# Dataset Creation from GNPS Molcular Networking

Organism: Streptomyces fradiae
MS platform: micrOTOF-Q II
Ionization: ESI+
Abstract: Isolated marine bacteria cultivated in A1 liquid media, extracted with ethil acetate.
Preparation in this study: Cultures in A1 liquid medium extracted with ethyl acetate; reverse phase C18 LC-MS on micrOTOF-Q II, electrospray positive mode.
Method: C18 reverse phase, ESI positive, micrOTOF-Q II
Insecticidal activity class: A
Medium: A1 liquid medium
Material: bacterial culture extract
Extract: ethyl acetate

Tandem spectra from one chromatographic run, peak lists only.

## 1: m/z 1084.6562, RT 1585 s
103.051 4,
105.069 38,
131.086 2,
133.086 8,
251.151 1,
269.171 2,
271.156 1,
295.173 1,
311.123 1,
313.170 2,
327.169 3,
328.171 2,
329.185 19,
330.191 5,
343.119 1,
353.194 1,
355.221 1,
371.200 1,
373.220 4,
477.272 2,
491.250 1,
493.199 1,
641.699 1,
758.453 1,
1005.249 1,
1067.627 4,
1068.621 2,
1084.649 100

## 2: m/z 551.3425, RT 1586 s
91.047 3,
103.050 7,
105.068 100,
106.071 10,
133.084 3,
313.175 3,
315.168 2,
321.103 2,
327.185 3,
329.183 7,
330.191 4,
336.113 3,
343.131 2,
373.207 9,
459.269 2,
477.264 5,
503.300 3

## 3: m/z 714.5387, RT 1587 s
97.060 3,
130.039 2,
273.202 4,
275.159 2,
295.122 4,
295.677 2,
299.252 2,
309.236 2,
311.119 2,
337.127 2,
349.254 2,
385.221 3,
389.281 4,
407.323 3,
423.295 5,
467.208 6,
484.347 2,
489.857 3,
513.318 2,
575.509 3,
576.516 4,
577.481 3,
697.500 17,
698.511 10,
711.317 3,
711.530 9,
712.527 9,
714.534 100

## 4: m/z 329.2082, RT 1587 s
92.050 10,
97.097 9,
105.061 5,
107.082 14,
115.052 13,
116.049 6,
117.067 9,
118.065 7,
119.076 8,
128.064 9,
130.077 6,
131.076 6,
143.088 8,
157.105 7,
171.089 7,
187.112 8,
269.188 87,
270.187 16,
275.203 6,
277.320 4,
278.189 6,
289.260 3,
291.107 7,
295.218 7,
310.303 8,
311.187 5,
327.228 15,
329.212 100

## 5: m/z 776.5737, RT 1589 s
107.083 1,
117.083 1,
133.083 1,
301.265 3,
309.191 1,
317.227 1,
346.305 1,
351.183 1,
353.218 1,
366.163 1,
397.234 1,
423.293 1,
441.259 1,
442.267 1,
449.259 1,
485.294 2,
524.078 1,
591.380 1,
592.354 1,
605.555 1,
606.548 1,
627.456 1,
656.362 1,
759.543 21,
760.550 11,
761.542 4,
763.517 3,
776.569 100

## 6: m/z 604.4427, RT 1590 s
121.057 5,
277.210 5,
291.222 8,
292.234 6,
301.131 16,
305.245 21,
305.354 5,
315.165 11,
321.145 6,
349.268 12,
359.206 8,
369.243 4,
400.235 6,
415.249 12,
416.255 11,
417.256 11,
447.255 25,
448.272 7,
499.361 5,
511.359 4,
529.372 5,
569.395 7,
587.410 100,
588.412 35,
589.426 11,
601.464 8,
602.441 7,
604.435 90

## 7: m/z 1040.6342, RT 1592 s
103.048 1,
105.069 33,
106.070 3,
117.088 1,
131.078 1,
133.081 4,
251.151 1,
252.146 1,
254.158 1,
269.154 1,
280.261 1,
295.136 1,
301.153 1,
311.132 1,
313.164 1,
327.164 3,
329.188 15,
330.194 4,
368.427 1,
373.213 3,
537.487 1,
687.402 1,
844.460 1,
919.534 1,
1023.621 3,
1024.617 1,
1025.611 1,
1040.624 100

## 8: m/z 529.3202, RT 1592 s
102.055 4,
103.048 7,
105.069 100,
106.080 4,
117.095 4,
314.187 4,
325.276 6,
327.184 14,
328.202 5,
329.191 5,
359.095 4,
361.243 11,
363.242 5,
371.174 5,
373.205 11,
387.307 4,
413.268 7,
417.377 4,
441.267 4,
451.215 4,
466.358 8,
477.271 7,
489.190 11,
509.407 6,
511.440 4,
512.433 7,
513.463 3,
527.318 5

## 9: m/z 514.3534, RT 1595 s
107.079 8,
109.096 4,
121.096 6,
133.096 5,
266.195 3,
273.217 3,
291.220 4,
311.175 4,
313.210 4,
327.200 34,
328.211 6,
355.207 3,
391.290 28,
392.299 4,
393.317 22,
394.313 9,
395.320 4,
409.314 7,
419.282 10,
437.302 100,
438.309 29,
439.303 4,
478.303 4,
495.380 6,
496.403 4,
499.356 5,
511.602 3,
514.348 14

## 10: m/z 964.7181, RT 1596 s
104.989 13,
115.065 17,
117.080 28,
291.227 14,
292.051 13,
303.214 13,
334.870 13,
365.141 17,
380.077 19,
413.343 14,
434.229 14,
445.078 13,
445.404 15,
467.226 21,
469.254 40,
480.230 15,
519.299 41,
520.316 18,
541.956 15,
551.359 14,
606.352 14,
831.396 13,
833.315 14,
911.729 15,
948.629 14,
949.686 15,
951.602 15,
964.713 100

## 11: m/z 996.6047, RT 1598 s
103.051 3,
105.067 54,
106.071 10,
121.060 3,
131.076 2,
133.085 8,
251.148 4,
252.136 2,
295.165 2,
328.166 2,
329.189 14,
330.192 2,
373.213 3,
374.231 3,
375.246 2,
393.206 1,
451.985 1,
468.215 3,
477.268 4,
478.280 1,
485.303 2,
551.374 3,
875.517 2,
876.521 2,
979.539 2,
980.567 7,
981.577 2,
996.596 100

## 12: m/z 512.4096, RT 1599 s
105.066 3,
109.102 4,
110.059 3,
117.090 3,
133.081 3,
283.176 11,
287.152 3,
291.231 3,
301.131 4,
327.201 100,
328.203 8,
329.206 8,
355.197 3,
356.197 3,
377.234 2,
391.290 17,
393.305 13,
394.308 4,
407.296 4,
409.305 4,
419.299 5,
437.303 40,
438.292 7,
495.374 5,
495.600 3,
509.322 2,
510.333 2,
510.552 14

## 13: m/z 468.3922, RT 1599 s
106.071 4,
107.081 15,
108.083 4,
115.049 4,
117.088 7,
130.083 9,
133.080 15,
283.176 100,
284.167 6,
285.185 4,
293.160 4,
295.123 35,
296.117 15,
297.147 4,
338.128 79,
339.133 17,
344.240 7,
348.294 4,
371.297 6,
389.297 18,
416.318 4,
417.295 33,
418.294 4,
451.354 14,
452.294 4,
452.442 85,
453.445 15,
466.268 12

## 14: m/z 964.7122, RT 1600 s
117.091 26,
118.130 11,
119.063 9,
263.219 10,
270.090 8,
275.006 8,
289.195 8,
292.222 10,
348.092 9,
349.251 12,
354.150 11,
356.659 8,
387.166 9,
407.299 13,
443.248 10,
453.214 8,
466.356 12,
471.158 10,
486.156 10,
514.328 9,
552.386 9,
567.149 8,
645.387 8,
796.922 9,
843.048 8,
948.686 20,
949.705 33,
964.699 100

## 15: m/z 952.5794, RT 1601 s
105.069 100,
106.071 26,
133.081 13,
134.088 8,
252.146 8,
329.188 26,
330.183 20,
331.197 10,
339.251 7,
354.208 8,
372.172 7,
374.203 9,
375.212 11,
417.265 7,
423.311 11,
474.129 8,
477.281 16,
480.330 10,
519.281 10,
526.242 8,
681.505 15,
835.360 10,
842.470 8,
887.129 8,
936.551 17,
937.560 30,
938.597 19,
952.566 14

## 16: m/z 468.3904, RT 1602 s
105.066 9,
110.059 4,
131.100 4,
133.084 7,
150.042 5,
261.222 6,
275.187 4,
283.172 100,
284.176 8,
287.179 4,
295.120 51,
296.117 11,
301.188 6,
323.099 4,
325.287 7,
338.128 75,
339.133 35,
348.110 6,
389.304 6,
417.296 18,
431.318 4,
433.435 4,
434.422 5,
435.431 6,
451.356 12,
452.445 88,
453.452 12,
466.361 4

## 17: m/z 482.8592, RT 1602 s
105.062 71,
257.105 30,
267.211 24,
283.168 100,
284.173 40,
293.179 23,
315.260 45,
343.133 35,
343.254 35,
349.249 24,
355.277 24,
369.222 51,
374.203 44,
393.289 22,
398.096 22,
405.421 28,
409.345 27,
424.325 25,
424.447 24,
429.448 27,
431.306 25,
445.310 25,
449.293 22,
464.327 22,
465.374 59,
466.428 39,
467.408 34,
480.302 31

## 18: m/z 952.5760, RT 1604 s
105.067 100,
106.074 14,
107.072 5,
117.085 5,
133.076 8,
253.146 10,
267.133 5,
313.191 6,
319.083 6,
329.194 16,
330.195 9,
331.185 5,
343.141 5,
373.206 7,
384.277 5,
433.238 5,
445.409 5,
465.026 5,
509.338 5,
530.305 7,
623.359 5,
747.104 5,
795.463 9,
831.443 6,
936.559 11,
937.552 17,
938.571 5,
952.589 21

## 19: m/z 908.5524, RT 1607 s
105.071 83,
106.067 51,
252.145 48,
270.227 51,
291.224 49,
327.196 53,
385.145 65,
391.185 48,
392.150 52,
401.099 51,
423.308 66,
425.205 48,
430.264 49,
432.192 48,
465.187 48,
467.205 49,
501.472 53,
521.163 55,
532.542 98,
611.345 69,
695.584 48,
710.549 52,
760.068 64,
789.489 49,
811.437 61,
892.491 71,
893.557 100,
894.505 88

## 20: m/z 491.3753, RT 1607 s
104.073 15,
107.084 22,
115.070 19,
117.091 91,
257.134 17,
263.237 18,
291.219 66,
292.220 22,
305.230 16,
309.219 32,
317.112 23,
325.268 100,
340.245 15,
349.253 28,
353.218 17,
363.252 17,
364.371 17,
368.262 20,
407.300 30,
422.396 22,
425.322 21,
454.341 17,
457.308 16,
459.292 17,
463.357 16,
473.323 17,
475.324 24,
489.337 41

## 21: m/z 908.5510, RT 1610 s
105.073 100,
106.068 21,
107.085 11,
133.077 15,
270.152 25,
281.035 15,
311.114 12,
330.181 18,
353.192 12,
369.958 11,
381.777 14,
395.149 19,
405.280 12,
424.316 11,
435.337 12,
456.173 13,
512.255 11,
513.169 14,
523.243 14,
523.378 15,
550.567 16,
622.344 13,
717.138 13,
789.470 24,
874.360 13,
892.491 37,
893.532 84,
894.515 40

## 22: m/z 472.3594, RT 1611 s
103.055 3,
105.063 12,
107.078 3,
119.041 4,
121.065 18,
130.149 3,
133.093 3,
135.074 3,
147.119 3,
165.087 4,
291.228 50,
292.236 5,
299.252 3,
305.254 6,
311.194 13,
312.189 5,
315.177 100,
316.172 14,
317.169 3,
329.196 11,
411.298 3,
435.243 3,
452.449 32,
453.452 5,
455.334 30,
456.338 12,
470.255 3,
470.348 4

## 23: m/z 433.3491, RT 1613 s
95.067 14,
114.101 13,
131.081 15,
133.088 14,
159.120 19,
267.160 10,
271.231 15,
282.110 15,
285.235 9,
295.227 15,
309.217 15,
315.254 14,
346.204 15,
349.265 13,
372.301 13,
376.338 9,
378.140 11,
380.312 11,
393.207 11,
394.287 10,
395.329 22,
403.235 14,
414.325 100,
415.302 31,
416.156 25,
418.282 12,
430.755 10,
431.300 29

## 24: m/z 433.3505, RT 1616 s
98.052 26,
100.065 25,
107.089 22,
112.076 26,
129.028 25,
131.072 32,
277.229 30,
283.104 28,
291.209 21,
292.185 21,
294.245 28,
295.066 26,
316.130 35,
327.190 28,
369.282 29,
376.312 48,
377.329 48,
379.392 21,
387.232 32,
391.170 24,
399.268 100,
400.270 23,
414.318 86,
415.195 24,
416.290 26,
417.319 27,
419.326 24,
431.298 77

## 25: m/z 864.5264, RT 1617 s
91.050 6,
105.067 100,
106.077 24,
133.084 6,
252.134 8,
309.185 13,
330.204 9,
335.118 7,
341.123 6,
376.318 14,
396.406 7,
399.198 7,
423.311 17,
425.214 27,
426.209 13,
463.325 12,
465.318 10,
468.264 9,
511.351 7,
523.310 13,
578.379 18,
743.429 12,
744.446 23,
745.406 7,
746.446 7,
848.496 40,
849.513 29,
850.507 9

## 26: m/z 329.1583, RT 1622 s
91.045 66,
95.078 19,
98.056 11,
105.070 74,
118.078 44,
259.943 13,
267.289 42,
268.006 29,
277.004 44,
278.221 68,
281.996 26,
287.201 40,
293.234 65,
295.228 52,
295.988 79,
297.318 44,
299.240 56,
304.942 35,
306.005 55,
311.043 48,
311.192 76,
312.079 100,
313.218 60,
314.177 42,
327.202 40,
327.300 50

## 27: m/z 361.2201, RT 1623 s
104.950 20,
122.086 69,
129.014 71,
251.239 94,
264.153 51,
272.115 53,
286.148 100,
304.107 63,
306.678 16,
315.148 47,
316.226 12,
318.119 73,
325.287 94,
327.268 57,
331.176 100,
332.011 39,
333.296 37,
338.234 24,
342.294 75,
343.190 71,
344.230 41,
345.202 61,
346.173 49

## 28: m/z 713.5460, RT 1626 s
102.087 2,
311.203 1,
338.129 1,
345.257 1,
353.238 1,
425.211 6,
426.215 1,
444.322 1,
456.296 1,
467.201 1,
471.374 1,
489.356 1,
575.507 1,
679.535 1,
696.514 1,
697.533 2,
710.561 1,
711.307 1,
711.517 1,
713.539 100

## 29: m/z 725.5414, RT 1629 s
130.035 2,
258.163 1,
278.159 1,
299.310 1,
301.154 1,
310.217 1,
313.718 1,
316.110 1,
333.153 1,
351.251 1,
353.236 1,
367.263 1,
388.780 1,
425.200 3,
459.282 1,
470.314 1,
477.362 2,
513.355 3,
537.488 5,
538.502 1,
551.497 1,
602.179 1,
667.478 1,
672.420 1,
722.262 1,
722.845 1,
723.490 3,
725.540 100

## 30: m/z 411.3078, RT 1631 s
105.038 22,
108.082 23,
109.097 28,
110.059 30,
110.990 24,
124.072 35,
164.085 20,
255.101 21,
260.099 31,
261.210 33,
286.180 22,
291.250 21,
301.203 26,
302.798 26,
305.094 20,
316.213 17,
322.058 23,
347.973 36,
353.238 19,
357.256 30,
359.331 20,
373.148 29,
379.368 20,
391.323 24,
392.244 17,
395.331 23,
396.408 61,
409.287 100

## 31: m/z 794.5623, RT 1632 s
94.069 4,
95.055 3,
109.101 3,
260.159 3,
299.726 4,
319.227 3,
336.252 3,
340.282 3,
343.220 3,
345.261 3,
424.310 3,
497.303 3,
587.399 3,
605.542 62,
606.554 50,
607.549 14,
608.526 3,
608.922 3,
627.433 3,
671.465 3,
701.462 8,
702.466 3,
716.531 7,
760.539 3,
777.568 4,
778.555 9,
779.523 4,
794.555 100

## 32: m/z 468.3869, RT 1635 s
89.054 3,
133.084 10,
283.174 48,
284.179 8,
291.219 3,
295.125 7,
301.275 9,
302.272 2,
338.129 9,
339.133 4,
363.312 3,
407.338 10,
451.360 100,
452.363 24,
453.366 6,
468.391 7

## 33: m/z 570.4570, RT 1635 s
99.041 6,
112.069 6,
117.087 5,
141.109 6,
161.121 6,
273.240 32,
301.140 7,
309.204 7,
315.238 6,
316.088 6,
353.213 8,
354.336 6,
361.301 8,
370.226 6,
371.225 67,
371.710 6,
372.214 16,
393.304 8,
419.351 9,
420.343 13,
437.128 6,
535.263 6,
552.481 9,
553.419 100,
554.422 26,
555.368 8,
563.921 5,
568.375 10

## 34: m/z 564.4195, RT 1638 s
102.086 18,
105.075 24,
115.125 20,
117.102 24,
133.077 18,
306.246 26,
349.258 46,
350.266 48,
368.211 19,
399.224 21,
400.237 20,
401.241 45,
404.234 39,
405.224 26,
407.302 32,
425.222 22,
425.320 27,
426.237 27,
427.201 21,
428.279 23,
451.354 19,
459.292 18,
498.348 22,
544.390 100,
545.389 64,
549.411 20,
561.412 38,
562.458 34

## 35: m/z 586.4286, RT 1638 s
88.079 38,
113.054 39,
121.099 38,
279.214 42,
280.181 40,
291.222 81,
300.139 39,
301.136 89,
307.274 58,
311.248 54,
317.169 59,
319.196 56,
363.372 42,
364.094 42,
385.281 49,
396.309 41,
407.294 100,
411.342 49,
416.267 39,
423.305 47,
440.304 57,
442.319 48,
457.302 45,
465.316 68,
476.344 39,
496.444 59,
520.829 40,
523.432 48

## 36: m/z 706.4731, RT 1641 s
101.054 29,
110.060 21,
111.043 43,
299.212 58,
317.255 21,
331.224 24,
361.266 27,
373.184 37,
431.219 32,
453.316 23,
461.291 24,
485.303 47,
487.270 25,
507.270 76,
508.266 44,
556.378 32,
613.433 47,
614.429 35,
671.411 72,
672.416 40,
673.424 28,
686.509 31,
687.518 23,
689.483 98,
690.493 55,
691.473 22,
703.521 100,
704.544 81

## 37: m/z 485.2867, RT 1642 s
91.051 21,
92.050 9,
97.060 3,
104.058 7,
105.069 15,
111.088 5,
118.079 2,
127.076 5,
133.101 33,
134.108 4,
279.240 4,
283.180 4,
303.218 4,
327.198 6,
349.154 3,
402.330 3,
418.447 5,
420.300 3,
448.452 6,
451.299 4,
465.372 5,
466.275 3,
466.457 100,
467.466 47,
468.471 5,
482.527 3,
483.285 6,
483.521 9

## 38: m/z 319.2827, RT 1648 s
85.983 22,
95.088 47,
95.887 22,
107.062 100,
111.110 39,
225.950 13,
271.969 11,
274.107 33,
288.199 47,
300.253 35,
302.213 44,
302.981 8,
303.123 28,
303.266 64,
317.130 85

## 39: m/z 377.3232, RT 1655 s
98.104 19,
99.002 19,
107.077 34,
109.109 25,
113.125 19,
287.207 17,
299.231 13,
300.172 22,
313.213 16,
315.228 18,
316.252 20,
318.115 11,
318.242 60,
321.149 24,
325.203 17,
332.253 13,
343.241 33,
347.083 17,
360.255 56,
361.229 18,
362.267 12,
363.299 100,
364.057 16,
364.298 17,
373.100 15,
374.330 23,
375.137 17,
375.294 44

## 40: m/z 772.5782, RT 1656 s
255.228 4,
270.034 4,
284.702 4,
292.287 5,
312.145 5,
329.159 6,
338.134 7,
372.253 5,
383.235 8,
400.242 4,
419.225 5,
421.223 6,
423.308 6,
431.253 4,
459.305 6,
466.310 4,
467.214 8,
497.342 6,
525.287 5,
581.411 5,
603.916 5,
658.421 4,
677.475 5,
678.467 6,
755.536 14,
756.563 11,
765.791 4,
772.581 100

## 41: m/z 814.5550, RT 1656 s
65.026 21,
95.077 26,
115.070 24,
255.229 100,
256.222 23,
283.259 39,
305.173 24,
317.202 24,
318.219 24,
331.250 36,
374.151 21,
392.267 22,
399.379 22,
407.307 22,
423.321 24,
469.217 21,
490.351 23,
495.336 23,
497.129 22,
564.343 25,
630.655 22,
646.450 25,
648.405 25,
717.575 25,
743.594 21,
797.509 88,
798.516 58,
814.562 78

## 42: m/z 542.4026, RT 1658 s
110.056 30,
115.067 29,
117.089 100,
158.957 18,
175.139 17,
270.019 35,
291.117 22,
291.224 50,
292.054 97,
327.197 30,
349.247 37,
373.250 26,
389.271 28,
407.285 36,
411.296 20,
426.107 68,
460.333 17,
461.308 27,
465.353 25,
479.344 20,
497.380 27,
515.408 19,
525.390 31,
526.385 22,
527.391 18,
539.590 88,
540.377 34,
540.574 42

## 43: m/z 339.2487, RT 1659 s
91.047 11,
97.056 12,
97.103 17,
109.066 12,
111.083 10,
160.064 11,
162.833 4,
261.113 9,
268.099 6,
276.813 12,
294.750 10,
295.125 14,
295.720 4,
296.157 11,
297.220 8,
297.876 7,
309.118 6,
320.300 3,
320.703 6,
321.274 25,
322.289 12,
336.203 3,
337.242 9,
339.249 100

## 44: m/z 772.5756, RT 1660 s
97.063 2,
115.070 3,
117.090 4,
157.132 2,
255.223 2,
256.234 4,
270.030 3,
273.207 2,
291.215 3,
309.215 3,
321.727 2,
331.256 2,
332.245 2,
339.265 2,
389.262 2,
408.297 2,
423.297 6,
425.302 2,
459.272 2,
465.327 3,
467.186 2,
526.299 3,
686.403 2,
755.535 10,
756.565 9,
758.521 2,
765.795 3,
772.575 100

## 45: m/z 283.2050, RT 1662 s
103.051 25,
128.059 100,
130.061 18,
131.084 26,
135.110 17,
145.105 24,
166.058 7,
171.083 24,
198.117 20,
213.127 16,
265.277 23,
266.154 25,
283.207 45

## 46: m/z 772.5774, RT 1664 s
115.071 4,
117.095 3,
157.126 2,
158.122 2,
273.208 6,
291.210 3,
331.245 4,
336.148 2,
349.267 2,
367.280 2,
369.255 2,
374.303 2,
380.284 2,
389.267 3,
390.308 2,
392.318 2,
407.309 4,
423.305 39,
424.304 9,
425.329 2,
457.296 2,
483.349 4,
493.186 2,
523.363 2,
599.403 2,
755.534 9,
756.559 4,
772.575 100

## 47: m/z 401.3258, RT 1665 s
91.045 3,
93.065 5,
95.079 7,
105.069 5,
107.088 4,
113.103 4,
115.100 3,
119.078 3,
121.096 6,
129.061 5,
147.113 4,
159.096 3,
211.124 3,
266.199 2,
271.224 3,
273.200 5,
277.215 68,
278.227 17,
283.249 3,
295.225 100,
296.224 13,
347.295 9,
348.312 3,
365.303 56,
366.303 8,
383.295 3,
399.314 10,
399.421 3

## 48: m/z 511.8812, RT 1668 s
105.070 100,
106.067 14,
107.083 10,
110.054 14,
112.094 12,
269.153 10,
270.335 12,
287.155 9,
292.240 10,
295.150 10,
319.108 10,
326.875 9,
327.198 24,
339.272 9,
346.171 9,
347.244 10,
348.093 9,
374.302 14,
375.285 14,
389.223 13,
395.322 14,
396.251 10,
424.339 10,
495.374 36,
496.383 13,
509.317 11,
509.521 18,
510.315 25

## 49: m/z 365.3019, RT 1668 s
86.947 2,
96.045 20,
109.066 26,
125.101 23,
151.144 21,
152.061 15,
249.915 8,
251.043 100,
252.094 17,
252.828 9,
277.216 63,
287.133 18,
295.228 33,
296.237 24,
305.162 22,
311.165 15,
320.156 19,
324.987 20,
329.247 15,
330.270 16,
333.212 8,
346.258 20,
347.921 7,
348.275 16,
349.870 8,
363.269 40,
363.766 8

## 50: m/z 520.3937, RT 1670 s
95.083 13,
101.123 11,
117.090 100,
119.083 17,
175.131 10,
270.072 55,
271.129 11,
288.080 50,
289.078 19,
291.210 53,
292.237 10,
312.181 12,
330.128 15,
349.253 58,
350.248 11,
374.124 14,
384.343 11,
389.231 18,
404.130 13,
407.294 25,
425.315 30,
465.336 46,
476.280 12,
485.305 14,
503.467 18,
504.304 14,
518.253 11,
518.416 15

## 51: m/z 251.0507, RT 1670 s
80.924 12,
98.981 100,
105.888 6,
115.062 43,
133.012 47,
133.963 38,
152.061 55
